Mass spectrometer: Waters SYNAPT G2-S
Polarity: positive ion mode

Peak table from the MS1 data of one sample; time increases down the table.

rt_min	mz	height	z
6.97	423.235	1.1e3	-
6.97	381.259	1.1e3	-
6.97	191.179	1.1e3	-
6.97	361.236	8.6e2	-
7.05	233.190	2.8e3	-
7.05	389.193	2.8e3	-
7.05	443.223	2.8e3	-
7.05	331.189	2.2e3	-
7.05	227.070	1.7e3	-
7.05	456.227	1.2e3	-
7.05	271.168	1.1e3	-
7.05	205.195	1.1e3	-
7.05	247.206	9.2e2	-
7.11	215.180	3.2e3	-
7.11	347.221	3.0e3	-
7.11	263.200	2.3e3	-
7.11	291.231	2.2e3	-
7.11	481.240	2.2e3	-
7.11	457.239	1.4e3	-
7.11	125.987	9.3e2	-
7.11	409.256	8.2e2	-
7.11	435.274	6.7e2	-
7.11	401.193	6.5e2	-
7.19	163.149	3.5e3	-
7.19	467.261	2.8e3	-
7.19	463.192	2.6e3	-
7.19	441.245	2.5e3	-
7.19	415.320	1.9e3	-
7.19	293.211	1.4e3	-
7.19	519.254	1.1e3	-
7.19	195.913	1.0e3	-
7.19	414.268	1.0e3	-
7.19	475.230	1.0e3	-
7.19	466.249	9.5e2	-
7.19	235.205	8.8e2	-
7.19	257.190	7.8e2	-
7.25	527.319	2.5e3	-
7.25	493.239	1.5e3	-
7.25	140.069	1.5e3	-
7.25	383.167	1.1e3	-
7.25	259.242	1.0e3	-
7.25	515.223	8.5e2	-
7.33	468.268	2.8e3	-
7.33	479.261	2.6e3	-
7.33	469.275	2.2e3	-
7.33	477.245	1.6e3	-
7.33	289.142	1.2e3	-
7.33	249.221	6.3e2	-
7.33	285.147	5.2e2	-
7.33	190.933	4.6e2	-
7.39	437.252	2.7e3	-
7.39	455.261	2.6e3	-
7.39	481.276	2.5e3	-
7.39	337.235	1.6e3	-
7.39	261.221	1.6e3	-
7.39	457.277	1.6e3	-
7.39	364.212	1.2e3	-
7.39	421.257	1.1e3	-
7.39	307.225	6.0e2	-
7.39	496.253	5.1e2	-
7.45	333.205	2.8e3	1
7.45	369.226	1.8e3	-
7.45	291.156	1.5e3	-
7.45	493.276	1.3e3	-
7.45	267.157	9.4e2	-
7.45	209.154	8.5e2	-
7.45	485.231	5.8e2	-
7.45	467.298	5.3e2	-
7.45	301.138	4.4e2	-
7.53	495.292	1.1e3	-
7.53	517.238	8.8e2	-
7.53	483.289	6.9e2	-
7.58	441.186	2.6e3	-
7.58	471.257	1.4e3	-
7.58	483.293	1.3e3	-
7.58	353.195	5.1e2	-
7.66	317.174	3.4e3	-
7.66	357.168	1.7e3	-
7.66	427.206	1.2e3	-
7.66	301.180	1.1e3	-
7.66	263.237	9.5e2	-
7.66	449.249	5.3e2	-
7.66	181.072	5.3e2	-
7.72	497.305	6.6e2	-
7.72	498.275	5.6e2	-
7.72	409.220	3.9e2	-
7.80	505.276	1.8e3	-
7.80	351.254	1.3e3	-
7.80	282.224	5.7e2	-
7.80	391.245	5.4e2	-
7.80	101.965	5.1e2	-
7.80	507.290	4.6e2	-
7.80	182.962	3.7e2	-
7.80	565.256	2.8e2	-
7.80	405.173	2.8e2	-
7.86	421.220	2.6e3	-
7.86	350.254	2.6e3	-
7.86	329.230	1.6e3	-
7.86	443.201	1.3e3	-
7.86	215.889	4.9e2	-
7.86	511.253	4.8e2	-
7.86	507.295	4.7e2	-
7.86	273.165	4.2e2	-
7.86	137.965	3.3e2	-
7.91	135.971	2.4e2	-
7.91	409.295	2.2e2	-
7.91	229.157	2.1e2	-
7.99	329.208	1.2e3	-
7.99	282.280	7.9e2	-
7.99	119.958	3.5e2	-
8.05	361.200	2.3e3	-
8.05	249.184	1.8e3	-
8.05	305.210	4.5e2	-
8.05	307.223	3.9e2	-
8.05	217.886	3.3e2	-
8.05	327.193	3.2e2	-
8.05	435.234	2.4e2	-
8.13	253.141	2.4e3	-
8.13	307.188	2.3e3	-
8.13	337.235	1.5e3	-
8.13	237.146	1.3e3	-
8.13	497.177	9.4e2	-
8.13	101.959	3.5e2	-
8.13	195.121	1.7e2	-
8.13	325.198	1.7e2	-
8.19	259.167	9.0e2	-
8.19	102.955	6.5e2	-
8.19	283.189	4.1e2	-
8.19	141.935	2.9e2	-
8.19	381.226	2.7e2	-
8.26	375.214	2.7e3	-
8.26	367.245	2.0e3	-
8.26	195.088	4.0e2	-
8.26	112.967	3.8e2	-
8.26	354.289	3.8e2	-
8.26	116.963	2.5e2	-
8.32	395.239	2.1e3	-
8.32	339.250	5.6e2	-
8.32	143.982	5.0e2	-
8.32	116.973	4.3e2	-
8.32	235.206	4.0e2	-
8.38	271.188	1.8e3	-
8.38	133.064	1.5e3	-
8.38	117.960	1.4e3	-
8.38	385.179	7.4e2	-
8.38	245.881	3.2e2	-
8.38	226.954	2.8e2	-
8.38	108.069	2.5e2	-
8.46	115.965	3.0e3	-
8.46	402.358	1.5e3	-
8.46	286.310	1.0e3	-
8.46	436.344	8.2e2	1
8.46	140.993	7.9e2	-
8.46	143.960	7.8e2	-
8.46	361.143	5.4e2	-
8.46	279.229	3.1e2	-
8.46	217.883	1.9e2	-
8.51	141.984	2.5e3	-
8.51	243.136	1.6e3	-
8.51	304.300	1.1e3	-
8.51	126.961	1.0e3	-
8.51	309.182	5.4e2	-
8.51	383.183	3.3e2	-
8.51	280.098	2.8e2	-
8.51	331.189	2.4e2	-
8.51	265.176	2.0e2	-
8.51	118.967	2.0e2	-
8.59	263.199	1.8e3	-
8.59	235.169	1.1e3	-
8.59	243.884	6.5e2	-
8.59	236.167	5.2e2	-
8.59	125.972	3.1e2	-
8.59	118.974	2.8e2	-
8.59	104.954	2.3e2	-
8.59	231.123	2.2e2	-
8.65	124.965	2.7e3	-
8.65	322.272	1.8e3	-
8.65	282.279	1.1e3	-
8.65	165.991	8.7e2	-
8.65	289.127	3.5e2	-
8.65	215.090	3.1e2	-
8.65	351.252	1.6e2	-
8.73	335.219	2.1e3	-
8.73	360.363	2.0e3	-
8.73	105.034	8.1e2	-
8.73	163.076	7.4e2	-
8.73	293.209	5.0e2	-
8.73	174.090	4.7e2	-
8.73	350.252	4.2e2	-
8.73	311.295	2.9e2	-
8.73	309.202	2.5e2	-
8.79	149.024	3.3e3	-
8.79	395.240	2.3e3	-
8.79	517.333	5.3e2	-
8.79	263.238	5.0e2	-
8.79	332.335	3.6e2	-
8.79	377.205	2.8e2	-
8.79	164.081	2.4e2	-
8.79	289.178	1.8e2	-
8.84	279.193	7.2e2	-
8.84	261.131	3.2e2	-
8.84	138.981	3.0e2	-
8.84	125.090	2.9e2	-
8.92	277.214	1.1e3	-
8.92	100.510	7.9e2	-
8.98	295.188	9.1e2	-
8.98	397.323	3.6e2	-
8.98	167.987	3.5e2	-
9.06	508.383	7.0e2	-
9.06	345.200	2.1e2	-
9.12	291.230	1.1e3	1
9.12	265.253	9.3e2	-
9.12	551.354	7.6e2	-
9.12	321.240	6.8e2	-
9.12	132.056	3.6e2	-
9.12	443.298	3.3e2	-
9.12	227.128	2.7e2	-
9.12	577.248	2.6e2	-
9.20	550.431	2.1e3	-
9.20	347.199	8.7e2	-
9.25	366.240	3.3e3	-
9.25	363.251	3.2e3	-
9.25	349.234	6.3e2	-
9.25	371.219	5.4e2	-
9.25	121.041	3.6e2	-
9.31	399.215	1.2e3	-
9.31	194.118	8.3e2	-
9.31	415.187	7.5e2	-
9.31	331.206	6.4e2	-
9.31	376.319	6.4e2	-
9.31	230.143	5.1e2	-
9.31	308.207	3.7e2	-
9.39	327.100	1.8e3	-
9.39	242.248	1.8e3	-
9.39	517.371	1.3e3	-
9.39	623.373	1.2e3	-
9.39	343.132	8.1e2	-
9.39	453.282	6.3e2	-
9.39	684.202	5.3e2	-
9.39	152.022	5.2e2	-
9.39	359.105	3.4e2	-
9.39	489.316	3.2e2	-
9.45	313.214	2.3e3	-
9.45	305.246	1.5e3	-
9.45	447.270	1.1e3	-
9.45	622.469	9.3e2	-
9.45	332.331	7.2e2	-
9.45	377.266	5.8e2	-
9.45	228.233	5.6e2	-
9.45	547.356	5.2e2	-
9.45	664.518	5.0e2	-
9.45	365.106	4.7e2	-
9.45	526.432	4.3e2	-
9.45	402.356	4.3e2	-
9.45	258.822	3.5e2	-
9.45	169.986	3.2e2	-
9.45	162.907	2.1e2	-
9.53	487.359	3.1e3	1
9.53	531.386	1.6e3	-
9.53	301.075	1.5e3	-
9.53	405.173	1.0e3	-
9.53	226.159	8.8e2	-
9.53	144.103	8.5e2	-
9.53	207.111	7.2e2	-
9.53	459.308	7.0e2	-
9.53	156.043	5.3e2	-
9.53	104.071	4.4e2	-
9.53	166.085	4.3e2	-
9.53	686.199	4.2e2	-
9.53	361.238	3.6e2	-
9.53	187.144	3.1e2	-
9.53	133.087	2.6e2	-
9.59	373.232	3.3e3	-
9.59	184.889	2.3e3	-
9.59	187.127	1.6e3	-
9.59	351.251	1.4e3	-
9.59	575.414	1.3e3	-
9.59	224.029	8.0e2	-
9.59	230.248	7.8e2	-
9.59	220.112	7.4e2	-
9.59	591.386	6.8e2	-
9.59	319.263	6.4e2	-
9.59	705.133	6.4e2	1
9.59	414.269	5.6e2	-
9.59	352.811	5.6e2	-
9.59	570.456	4.8e2	-
9.59	195.123	4.7e2	-
9.59	230.139	4.7e2	-
9.59	329.231	4.1e2	-
9.59	577.246	3.7e2	-
9.59	216.128	3.7e2	-
9.59	236.998	3.5e2	-
9.59	631.276	3.2e2	-
9.59	665.298	2.7e2	-
9.67	371.256	3.2e3	-
9.67	171.150	2.1e3	-
9.67	185.115	1.4e3	-
9.67	241.178	1.3e3	-
9.67	427.246	1.1e3	-
9.67	138.055	9.2e2	-
9.67	252.877	8.6e2	-
9.67	268.851	8.2e2	-
9.67	284.813	7.8e2	-
9.67	336.839	6.4e2	-
9.67	239.089	6.4e2	-
9.67	300.788	6.3e2	-
9.67	320.864	5.4e2	-
9.67	445.170	5.4e2	-
9.67	333.151	5.2e2	-
9.67	333.277	4.9e2	-
9.67	427.209	4.8e2	-
9.67	240.003	4.8e2	-
9.67	331.211	4.7e2	-
9.67	316.763	4.4e2	-
9.67	227.125	4.0e2	-
9.67	152.082	3.2e2	-
9.73	413.287	2.8e3	-
9.73	522.597	1.9e3	-
9.73	114.067	1.4e3	-
9.73	199.181	1.2e3	-
9.73	368.776	6.6e2	-
9.73	427.301	6.2e2	-
9.73	158.155	5.9e2	-
9.73	136.049	4.8e2	-
9.73	457.272	4.7e2	-
9.73	565.232	4.4e2	-
9.73	174.084	4.1e2	-
9.73	305.156	4.0e2	-
9.73	350.253	3.9e2	-
9.73	533.219	3.7e2	-
9.73	489.196	3.6e2	-
9.73	141.068	3.5e2	-
9.73	362.761	3.4e2	-
9.73	153.068	3.1e2	-
9.73	229.156	3.0e2	-
9.73	206.875	2.6e2	-
9.73	201.863	2.6e2	-
9.78	369.261	2.4e3	-
9.78	171.100	1.8e3	-
9.78	257.137	1.1e3	-
9.78	215.090	6.4e2	-
9.78	471.328	6.3e2	-
9.78	377.212	4.9e2	-
9.78	420.887	4.7e2	-
9.78	399.248	3.9e2	-
9.78	302.079	3.8e2	-
9.78	357.237	3.5e2	-
9.78	472.812	3.4e2	-
9.78	180.113	3.4e2	-
9.78	114.092	3.3e2	-
9.78	310.201	2.9e2	-
9.78	185.889	2.8e2	-
9.78	157.084	2.8e2	-
9.78	246.104	1.8e2	-
9.86	317.121	2.8e3	1
9.86	200.863	1.8e3	-
9.86	383.277	9.2e2	-
9.86	213.146	8.6e2	-
9.86	353.266	6.9e2	-
9.86	465.172	6.1e2	-
9.86	224.032	4.9e2	-
9.86	284.332	3.4e2	-
9.86	556.771	3.3e2	-
9.86	141.103	3.3e2	-
9.86	404.824	3.3e2	-
9.86	406.176	3.1e2	-
9.86	495.329	3.0e2	-
9.86	420.799	2.8e2	-
9.86	287.148	2.7e2	-
9.92	261.110	1.2e3	-
9.92	232.811	5.6e2	-
9.92	421.148	5.3e2	-
9.92	331.207	4.4e2	-
9.92	504.753	3.9e2	-
9.92	327.381	3.9e2	-
9.92	289.070	2.5e2	-
9.92	559.091	2.3e2	-
10.00	236.168	7.1e2	-
10.00	136.022	6.9e2	-
10.00	137.071	6.3e2	-
10.00	336.836	5.8e2	-
10.00	352.806	4.7e2	-
10.00	300.793	4.5e2	-
10.00	347.292	3.9e2	-
10.00	377.179	3.8e2	-
10.00	285.130	3.7e2	-
10.00	572.746	3.3e2	-
10.00	384.749	3.2e2	-
10.00	587.248	2.6e2	-
10.06	216.837	1.3e3	-
10.06	245.100	1.1e3	-
10.06	261.131	9.3e2	-
10.06	162.104	9.1e2	-
10.06	148.113	8.2e2	-
10.06	313.236	4.2e2	-
10.06	250.177	3.9e2	-
10.06	167.093	3.4e2	-
10.06	385.234	2.8e2	-
10.06	329.193	2.7e2	-
10.06	624.758	2.7e2	-
